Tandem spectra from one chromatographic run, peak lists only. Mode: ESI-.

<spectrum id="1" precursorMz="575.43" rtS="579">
<mz_values>159.63 241.22 243.20 257.21 321.17 333.21 334.21 349.21 365.16 511.26 575.43</mz_values>
<intensity_values>6.15 35.28 12.46 9.71 8.74 99.85 15.21 7.45 5.99 9.39 100.00</intensity_values>
</spectrum>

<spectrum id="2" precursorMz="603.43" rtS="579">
<mz_values>126.91 253.22 254.22 349.21 363.22 570.41 571.43 603.43 603.49</mz_values>
<intensity_values>100.00 33.40 11.51 15.12 12.87 13.32 14.44 88.48 12.19</intensity_values>
</spectrum>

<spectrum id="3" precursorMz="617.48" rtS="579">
<mz_values>177.36 284.27 363.19 365.18 531.37 532.38 533.37 601.45 602.45 603.45 617.49</mz_values>
<intensity_values>27.76 18.25 100.00 16.74 76.03 31.57 25.10 86.33 35.35 18.63 37.26</intensity_values>
</spectrum>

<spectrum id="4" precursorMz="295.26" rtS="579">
<mz_values>222.16 295.26</mz_values>
<intensity_values>8.07 100.00</intensity_values>
</spectrum>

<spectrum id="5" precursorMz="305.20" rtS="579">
<mz_values>219.08 220.09 289.17 290.17 305.20</mz_values>
<intensity_values>100.00 34.08 65.92 45.80 24.58</intensity_values>
</spectrum>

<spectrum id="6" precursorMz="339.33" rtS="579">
<mz_values>339.33</mz_values>
<intensity_values>100.00</intensity_values>
</spectrum>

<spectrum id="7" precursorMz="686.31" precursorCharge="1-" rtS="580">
<mz_values>312.29 313.29 476.26 476.28 641.57 642.54 642.57</mz_values>
<intensity_values>12.31 5.34 7.25 6.68 100.00 4.87 38.65</intensity_values>
</spectrum>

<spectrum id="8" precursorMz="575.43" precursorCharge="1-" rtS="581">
<mz_values>227.20 239.20 240.21 241.22 242.22 321.18 333.21 334.21 573.42 575.43</mz_values>
<intensity_values>4.68 19.65 4.07 46.22 9.80 7.45 98.63 16.82 7.95 100.00</intensity_values>
</spectrum>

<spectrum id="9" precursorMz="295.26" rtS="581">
<mz_values>295.26</mz_values>
<intensity_values>100.00</intensity_values>
</spectrum>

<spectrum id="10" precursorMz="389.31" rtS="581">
<mz_values>329.29</mz_values>
<intensity_values>100.00</intensity_values>
</spectrum>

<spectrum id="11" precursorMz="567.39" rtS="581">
<mz_values>115.07 179.03 209.12 263.13 307.12 309.17 363.17 363.19 437.25 449.32 476.80 567.40</mz_values>
<intensity_values>47.24 45.04 48.34 52.73 83.50 40.65 60.45 67.04 49.44 42.85 43.95 100.00</intensity_values>
</spectrum>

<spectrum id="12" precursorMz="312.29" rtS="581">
<mz_values>126.90</mz_values>
<intensity_values>100.00</intensity_values>
</spectrum>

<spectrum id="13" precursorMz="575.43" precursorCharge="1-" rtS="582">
<mz_values>227.20 239.20 240.21 241.22 242.22 321.17 333.21 334.22 335.19 351.22 510.26 573.39 573.42 575.43</mz_values>
<intensity_values>10.63 27.54 10.34 31.84 4.36 6.94 95.07 16.69 4.14 3.99 4.58 5.10 5.61 100.00</intensity_values>
</spectrum>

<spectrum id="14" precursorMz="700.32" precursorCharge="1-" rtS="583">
<mz_values>312.29 313.29 456.27 476.27 496.28 516.29 517.28 641.57 642.58</mz_values>
<intensity_values>72.02 10.21 6.56 9.20 9.16 6.02 4.60 100.00 28.30</intensity_values>
</spectrum>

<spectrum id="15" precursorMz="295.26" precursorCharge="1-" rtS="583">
<mz_values>295.26</mz_values>
<intensity_values>100.00</intensity_values>
</spectrum>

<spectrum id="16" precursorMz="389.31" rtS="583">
<mz_values>329.29</mz_values>
<intensity_values>100.00</intensity_values>
</spectrum>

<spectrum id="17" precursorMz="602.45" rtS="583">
<mz_values>126.91 128.04 227.20 257.22 269.24 600.47 602.41 602.44</mz_values>
<intensity_values>100.00 4.79 4.79 4.23 6.46 12.59 4.57 38.96</intensity_values>
</spectrum>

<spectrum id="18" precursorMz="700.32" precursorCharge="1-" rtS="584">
<mz_values>126.90 312.29 313.29 456.26 476.27 496.28 516.29 641.57 642.58</mz_values>
<intensity_values>6.39 77.39 16.58 7.39 9.14 6.69 9.74 100.00 31.25</intensity_values>
</spectrum>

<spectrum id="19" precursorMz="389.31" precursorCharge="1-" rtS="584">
<mz_values>329.28</mz_values>
<intensity_values>100.00</intensity_values>
</spectrum>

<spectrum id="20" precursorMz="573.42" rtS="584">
<mz_values>153.00 197.50 239.20 240.20 241.22 333.21 509.26 509.27 510.25 573.42</mz_values>
<intensity_values>5.44 4.79 100.00 11.53 11.27 45.85 8.42 6.35 5.70 38.99</intensity_values>
</spectrum>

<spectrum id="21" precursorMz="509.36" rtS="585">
<mz_values>126.90 509.26</mz_values>
<intensity_values>100.00 90.72</intensity_values>
</spectrum>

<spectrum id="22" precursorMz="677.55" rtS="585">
<mz_values>126.91 677.45</mz_values>
<intensity_values>100.00 12.77</intensity_values>
</spectrum>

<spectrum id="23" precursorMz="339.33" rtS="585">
<mz_values>281.25 295.26 339.32</mz_values>
<intensity_values>25.68 44.60 100.00</intensity_values>
</spectrum>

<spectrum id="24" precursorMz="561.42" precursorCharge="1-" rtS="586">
<mz_values>213.19 227.20 228.20 241.22 242.22 319.20 333.21 334.21 561.42</mz_values>
<intensity_values>10.16 90.23 11.69 50.88 9.72 9.80 22.24 4.44 100.00</intensity_values>
</spectrum>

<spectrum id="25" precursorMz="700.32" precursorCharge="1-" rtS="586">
<mz_values>305.01 312.29 313.29 369.30 456.27 476.27 496.28 497.28 516.29 641.57 642.57</mz_values>
<intensity_values>4.20 69.73 13.66 7.30 12.32 9.52 16.76 4.32 10.80 100.00 36.25</intensity_values>
</spectrum>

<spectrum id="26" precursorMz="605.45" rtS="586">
<mz_values>126.91 241.22 257.21 272.24 349.20 363.22 605.44</mz_values>
<intensity_values>31.47 5.44 5.31 6.87 6.99 18.14 100.00</intensity_values>
</spectrum>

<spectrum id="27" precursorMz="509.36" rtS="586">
<mz_values>255.23 433.26 509.26</mz_values>
<intensity_values>100.00 93.75 100.00</intensity_values>
</spectrum>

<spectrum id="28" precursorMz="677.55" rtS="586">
<mz_values>126.91 677.44 677.56</mz_values>
<intensity_values>100.00 15.14 12.30</intensity_values>
</spectrum>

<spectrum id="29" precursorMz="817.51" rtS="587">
<mz_values>126.90 265.95 817.51</mz_values>
<intensity_values>37.43 12.88 100.00</intensity_values>
</spectrum>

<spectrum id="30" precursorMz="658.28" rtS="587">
<mz_values>284.26 332.17 333.17 658.47</mz_values>
<intensity_values>33.81 100.00 52.10 47.88</intensity_values>
</spectrum>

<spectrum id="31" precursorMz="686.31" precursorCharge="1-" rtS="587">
<mz_values>264.99 312.29 313.30 357.29 357.30 496.28 641.57 642.57 651.50 652.50</mz_values>
<intensity_values>4.74 30.79 4.24 11.30 4.24 4.14 100.00 27.05 4.44 4.24</intensity_values>
</spectrum>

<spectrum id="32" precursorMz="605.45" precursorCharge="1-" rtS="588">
<mz_values>126.91 241.22 255.23 257.21 257.22 310.24 349.21 363.22 569.85 605.44 605.48</mz_values>
<intensity_values>9.66 23.10 4.58 6.92 6.92 4.98 14.25 23.71 3.87 100.00 4.37</intensity_values>
</spectrum>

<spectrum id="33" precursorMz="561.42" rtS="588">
<mz_values>213.19 227.20 228.21 241.22 242.22 319.20 333.21 501.42 561.42</mz_values>
<intensity_values>11.67 90.77 5.05 35.82 8.04 18.93 18.37 3.94 100.00</intensity_values>
</spectrum>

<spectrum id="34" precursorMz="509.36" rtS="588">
<mz_values>255.23 363.19 433.26 509.25</mz_values>
<intensity_values>100.00 65.09 63.48 74.61</intensity_values>
</spectrum>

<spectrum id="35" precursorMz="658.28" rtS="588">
<mz_values>284.26 312.29 332.16 468.25 611.33 658.47</mz_values>
<intensity_values>58.84 83.54 100.00 45.87 47.07 64.70</intensity_values>
</spectrum>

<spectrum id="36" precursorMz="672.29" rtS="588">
<mz_values>282.28 284.26 285.26 448.24 449.25 468.25 488.25</mz_values>
<intensity_values>32.67 100.00 56.69 43.33 26.00 46.00 29.32</intensity_values>
</spectrum>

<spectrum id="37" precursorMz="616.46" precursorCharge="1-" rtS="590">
<mz_values>126.90 253.22 283.26 284.27 363.18 363.22 364.18 374.24 531.37 532.38 601.45 602.43 602.45 616.46</mz_values>
<intensity_values>10.39 6.69 11.83 8.25 26.05 9.68 7.17 12.43 18.04 8.84 20.79 7.53 12.19 100.00</intensity_values>
</spectrum>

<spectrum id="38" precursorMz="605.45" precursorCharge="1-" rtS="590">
<mz_values>111.73 126.90 241.22 255.24 257.21 349.20 363.22 546.49 603.44 605.45</mz_values>
<intensity_values>8.07 9.12 22.28 6.67 8.07 12.99 23.86 7.54 7.89 100.00</intensity_values>
</spectrum>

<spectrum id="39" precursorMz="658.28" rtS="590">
<mz_values>126.91 284.26 332.17 593.32</mz_values>
<intensity_values>100.00 79.67 71.16 86.41</intensity_values>
</spectrum>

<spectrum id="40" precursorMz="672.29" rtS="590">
<mz_values>282.28 284.26 285.26 408.23 428.24 448.25 488.26 506.68 512.24 534.35</mz_values>
<intensity_values>44.38 100.00 50.93 23.36 28.98 39.72 19.15 24.30 18.69 24.30</intensity_values>
</spectrum>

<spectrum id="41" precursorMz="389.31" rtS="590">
<mz_values>329.28</mz_values>
<intensity_values>100.00</intensity_values>
</spectrum>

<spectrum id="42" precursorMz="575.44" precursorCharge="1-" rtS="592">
<mz_values>241.22 242.22 333.21 575.44</mz_values>
<intensity_values>100.00 16.59 21.92 80.96</intensity_values>
</spectrum>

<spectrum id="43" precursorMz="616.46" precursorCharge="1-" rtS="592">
<mz_values>126.91 154.73 201.31 241.22 253.22 283.26 284.27 285.27 363.19 531.37 532.37 601.45 602.45 616.46</mz_values>
<intensity_values>9.64 4.73 4.63 5.48 4.63 100.00 90.28 11.44 11.53 17.48 4.82 22.88 5.86 51.22</intensity_values>
</spectrum>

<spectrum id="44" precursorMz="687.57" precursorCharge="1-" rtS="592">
<mz_values>126.91 283.27 312.29 516.29 641.57 642.57 643.58 651.49</mz_values>
<intensity_values>6.62 6.32 17.47 5.23 100.00 62.60 10.86 4.05</intensity_values>
</spectrum>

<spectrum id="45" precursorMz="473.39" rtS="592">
<mz_values>473.28 473.39</mz_values>
<intensity_values>17.92 100.00</intensity_values>
</spectrum>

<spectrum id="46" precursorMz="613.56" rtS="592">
<mz_values>283.26 284.27</mz_values>
<intensity_values>100.00 18.97</intensity_values>
</spectrum>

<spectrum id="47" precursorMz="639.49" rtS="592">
<mz_values>126.90 161.10 162.10 255.62 283.26 398.28 639.50</mz_values>
<intensity_values>41.87 70.95 43.58 35.03 100.00 33.33 87.16</intensity_values>
</spectrum>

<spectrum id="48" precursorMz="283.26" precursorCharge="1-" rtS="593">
<mz_values>265.25 283.26</mz_values>
<intensity_values>0.62 100.00</intensity_values>
</spectrum>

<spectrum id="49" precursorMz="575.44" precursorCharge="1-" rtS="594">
<mz_values>241.22 242.22 333.21 575.43</mz_values>
<intensity_values>100.00 15.11 18.99 85.94</intensity_values>
</spectrum>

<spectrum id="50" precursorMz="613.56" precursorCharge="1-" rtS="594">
<mz_values>283.26 284.27</mz_values>
<intensity_values>100.00 14.54</intensity_values>
</spectrum>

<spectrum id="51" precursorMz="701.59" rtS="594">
<mz_values>312.29 641.57 642.57 643.57</mz_values>
<intensity_values>22.97 100.00 45.34 10.57</intensity_values>
</spectrum>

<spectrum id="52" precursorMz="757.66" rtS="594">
<mz_values>283.26 284.27</mz_values>
<intensity_values>100.00 24.95</intensity_values>
</spectrum>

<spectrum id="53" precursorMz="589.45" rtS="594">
<mz_values>112.98 112.99 241.22 257.21 283.26 284.27 319.19 333.21 346.22 347.23 348.23 533.34 533.36 589.45</mz_values>
<intensity_values>9.52 8.47 37.38 15.70 100.00 9.17 12.52 24.87 7.23 46.02 7.06 9.00 8.82 52.54</intensity_values>
</spectrum>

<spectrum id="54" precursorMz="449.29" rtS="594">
<mz_values>121.03 363.18 364.19 405.29 433.26 434.27</mz_values>
<intensity_values>9.18 100.00 26.73 6.23 34.11 10.00</intensity_values>
</spectrum>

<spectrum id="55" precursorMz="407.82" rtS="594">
<mz_values>389.26</mz_values>
<intensity_values>100.00</intensity_values>
</spectrum>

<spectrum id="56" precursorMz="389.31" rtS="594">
<mz_values>329.29 330.29</mz_values>
<intensity_values>100.00 28.05</intensity_values>
</spectrum>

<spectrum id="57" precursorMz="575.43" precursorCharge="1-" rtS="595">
<mz_values>241.22 242.22 333.21 334.22 575.43</mz_values>
<intensity_values>100.00 15.89 23.25 5.09 77.25</intensity_values>
</spectrum>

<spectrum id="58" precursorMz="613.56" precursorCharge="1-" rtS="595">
<mz_values>283.26 284.27</mz_values>
<intensity_values>100.00 15.78</intensity_values>
</spectrum>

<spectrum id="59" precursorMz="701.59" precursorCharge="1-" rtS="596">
<mz_values>312.29 641.57 642.58 643.57</mz_values>
<intensity_values>21.07 100.00 49.22 18.32</intensity_values>
</spectrum>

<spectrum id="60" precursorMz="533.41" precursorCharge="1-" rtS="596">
<mz_values>126.90 473.39 474.39 475.38</mz_values>
<intensity_values>10.25 100.00 41.80 7.46</intensity_values>
</spectrum>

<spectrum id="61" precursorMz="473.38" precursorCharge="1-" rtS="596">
<mz_values>473.39</mz_values>
<intensity_values>100.00</intensity_values>
</spectrum>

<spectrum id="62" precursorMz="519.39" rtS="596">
<mz_values>158.92 219.09 457.35 473.39 474.35 474.38 475.38</mz_values>
<intensity_values>4.18 4.35 6.13 100.00 4.27 31.03 4.09</intensity_values>
</spectrum>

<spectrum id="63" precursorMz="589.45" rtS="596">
<mz_values>112.99 241.22 253.21 257.22 283.26 284.26 284.27 333.21 347.22 349.19 533.35 534.35 587.43 589.45</mz_values>
<intensity_values>19.27 41.26 12.35 11.75 100.00 23.79 28.00 32.52 22.29 11.15 15.97 17.77 15.36 72.27</intensity_values>
</spectrum>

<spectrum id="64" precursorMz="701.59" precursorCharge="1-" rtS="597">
<mz_values>312.29 641.57 642.57 643.57</mz_values>
<intensity_values>13.85 100.00 71.00 15.47</intensity_values>
</spectrum>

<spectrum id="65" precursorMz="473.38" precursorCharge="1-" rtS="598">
<mz_values>126.90 473.38</mz_values>
<intensity_values>17.02 100.00</intensity_values>
</spectrum>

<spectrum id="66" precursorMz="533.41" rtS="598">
<mz_values>126.90 473.39 474.39 475.39</mz_values>
<intensity_values>7.34 100.00 37.01 8.28</intensity_values>
</spectrum>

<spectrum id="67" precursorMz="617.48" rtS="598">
<mz_values>126.90 283.26 284.27 285.27 333.21 363.19 364.18 531.37 532.37 601.45 602.45 603.44 615.46 617.48</mz_values>
<intensity_values>50.83 46.56 26.88 27.88 17.38 70.51 25.24 66.55 42.94 100.00 35.40 20.98 16.06 51.81</intensity_values>
</spectrum>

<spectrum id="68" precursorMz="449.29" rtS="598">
<mz_values>363.19 364.19 365.16 365.18 433.26 434.26</mz_values>
<intensity_values>100.00 13.93 6.96 10.61 50.73 11.28</intensity_values>
</spectrum>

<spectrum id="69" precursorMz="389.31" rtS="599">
<mz_values>329.29</mz_values>
<intensity_values>100.00</intensity_values>
</spectrum>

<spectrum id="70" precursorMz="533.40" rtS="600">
<mz_values>126.91 473.38 474.38 475.38</mz_values>
<intensity_values>5.33 100.00 28.59 7.04</intensity_values>
</spectrum>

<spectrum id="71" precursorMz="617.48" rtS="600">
<mz_values>126.90 283.27 284.27 363.18 364.18 531.37 532.37 533.37 601.45 602.45 603.44 603.46 617.46 617.48</mz_values>
<intensity_values>16.77 49.07 15.83 78.91 28.27 100.00 33.54 13.66 69.24 21.12 13.98 20.19 18.02 65.53</intensity_values>
</spectrum>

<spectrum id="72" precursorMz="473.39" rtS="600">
<mz_values>457.35 473.38</mz_values>
<intensity_values>16.13 100.00</intensity_values>
</spectrum>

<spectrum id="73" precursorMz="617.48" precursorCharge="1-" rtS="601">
<mz_values>283.24 283.27 284.27 363.18 364.18 524.90 531.37 532.37 533.37 601.45 602.45 603.45 617.46 617.48</mz_values>
<intensity_values>9.85 12.21 15.84 91.85 14.99 9.00 100.00 42.19 17.99 44.75 35.11 11.35 17.77 23.77</intensity_values>
</spectrum>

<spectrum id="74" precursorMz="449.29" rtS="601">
<mz_values>363.18 364.19 365.18 405.28 433.26 434.27 435.25</mz_values>
<intensity_values>100.00 37.57 16.56 16.35 79.00 15.28 7.86</intensity_values>
</spectrum>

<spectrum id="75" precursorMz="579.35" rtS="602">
<mz_values>533.35</mz_values>
<intensity_values>100.00</intensity_values>
</spectrum>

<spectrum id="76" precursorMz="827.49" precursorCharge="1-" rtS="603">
<mz_values>247.17 248.17 253.09 301.22 302.22 537.31</mz_values>
<intensity_values>63.28 11.61 5.82 100.00 23.12 7.85</intensity_values>
</spectrum>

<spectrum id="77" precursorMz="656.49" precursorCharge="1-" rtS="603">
<mz_values>374.24 656.44 656.49</mz_values>
<intensity_values>22.75 8.35 100.00</intensity_values>
</spectrum>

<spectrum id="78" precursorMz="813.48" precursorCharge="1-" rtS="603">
<mz_values>247.17 248.17 248.18 253.09 301.22 302.22 483.26 537.31 813.47</mz_values>
<intensity_values>48.10 4.43 7.89 4.51 100.00 14.27 6.01 11.35 12.62</intensity_values>
</spectrum>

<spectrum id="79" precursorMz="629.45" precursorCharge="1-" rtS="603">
<mz_values>126.90 241.22 253.22 255.23 256.23 283.26 373.20 413.18 629.23 629.44</mz_values>
<intensity_values>5.25 4.99 34.96 53.76 5.89 6.53 4.86 7.56 4.86 100.00</intensity_values>
</spectrum>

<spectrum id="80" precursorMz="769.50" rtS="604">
<mz_values>126.90 255.24 767.48 769.50</mz_values>
<intensity_values>100.00 4.03 10.05 11.55</intensity_values>
</spectrum>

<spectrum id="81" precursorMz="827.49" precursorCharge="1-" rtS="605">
<mz_values>247.17 248.17 253.09 301.22 302.22 537.31</mz_values>
<intensity_values>67.29 7.42 5.64 100.00 22.50 10.50</intensity_values>
</spectrum>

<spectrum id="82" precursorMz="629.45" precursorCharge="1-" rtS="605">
<mz_values>126.91 241.22 253.22 255.23 256.24 281.25 334.15 374.24 629.44</mz_values>
<intensity_values>7.28 9.12 32.91 26.71 8.80 6.73 4.13 4.02 100.00</intensity_values>
</spectrum>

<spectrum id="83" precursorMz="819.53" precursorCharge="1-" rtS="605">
<mz_values>819.53</mz_values>
<intensity_values>100.00</intensity_values>
</spectrum>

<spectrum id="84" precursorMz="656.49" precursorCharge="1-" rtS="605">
<mz_values>126.91 253.22 276.05 281.25 374.23 375.23 385.27 656.49</mz_values>
<intensity_values>23.73 24.49 9.44 49.24 33.94 14.28 10.46 100.00</intensity_values>
</spectrum>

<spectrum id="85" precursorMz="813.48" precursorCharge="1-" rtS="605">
<mz_values>126.90 247.17 248.18 249.18 253.09 301.22 302.22 303.22 484.26 537.32 538.31 767.47 813.48</mz_values>
<intensity_values>4.54 79.98 12.71 4.54 6.30 100.00 22.41 6.71 5.17 9.30 7.44 5.47 12.60</intensity_values>
</spectrum>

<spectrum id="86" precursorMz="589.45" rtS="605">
<mz_values>112.99 241.22 255.23 256.24 269.25 270.59 283.26 333.21 347.23 533.35 589.41 589.45</mz_values>
<intensity_values>12.06 50.54 21.22 9.16 6.72 5.80 8.86 9.92 11.30 11.15 11.91 100.00</intensity_values>
</spectrum>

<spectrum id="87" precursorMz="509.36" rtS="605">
<mz_values>126.90 138.06 363.18 433.24 433.26 509.26</mz_values>
<intensity_values>86.04 61.62 100.00 44.19 45.34 66.26</intensity_values>
</spectrum>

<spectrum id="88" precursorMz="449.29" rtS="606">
<mz_values>363.19 364.19 433.26 434.27</mz_values>
<intensity_values>100.00 29.42 54.98 16.14</intensity_values>
</spectrum>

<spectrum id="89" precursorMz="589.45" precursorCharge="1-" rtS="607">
<mz_values>112.99 241.22 242.22 255.23 269.25 319.20 333.21 334.21 347.22 460.85 533.35 534.36 587.43 589.45</mz_values>
<intensity_values>4.73 58.35 4.24 31.18 4.57 3.10 4.65 5.14 10.04 3.84 7.02 3.75 3.75 100.00</intensity_values>
</spectrum>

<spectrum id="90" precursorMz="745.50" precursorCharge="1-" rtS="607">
<mz_values>126.91 253.22 281.25 745.50</mz_values>
<intensity_values>34.62 31.84 10.97 100.00</intensity_values>
</spectrum>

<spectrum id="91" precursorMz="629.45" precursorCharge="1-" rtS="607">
<mz_values>126.90 253.22 254.22 255.23 256.24 629.45</mz_values>
<intensity_values>15.03 41.26 12.78 41.70 8.97 100.00</intensity_values>
</spectrum>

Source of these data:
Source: Asparagopsis taxiformis
Instrument: Bruker timsTOF
This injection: material: gametophyte thalli; time: Fall; sampling year: 2021; fractiontype: H'; site: Shikmona
Study: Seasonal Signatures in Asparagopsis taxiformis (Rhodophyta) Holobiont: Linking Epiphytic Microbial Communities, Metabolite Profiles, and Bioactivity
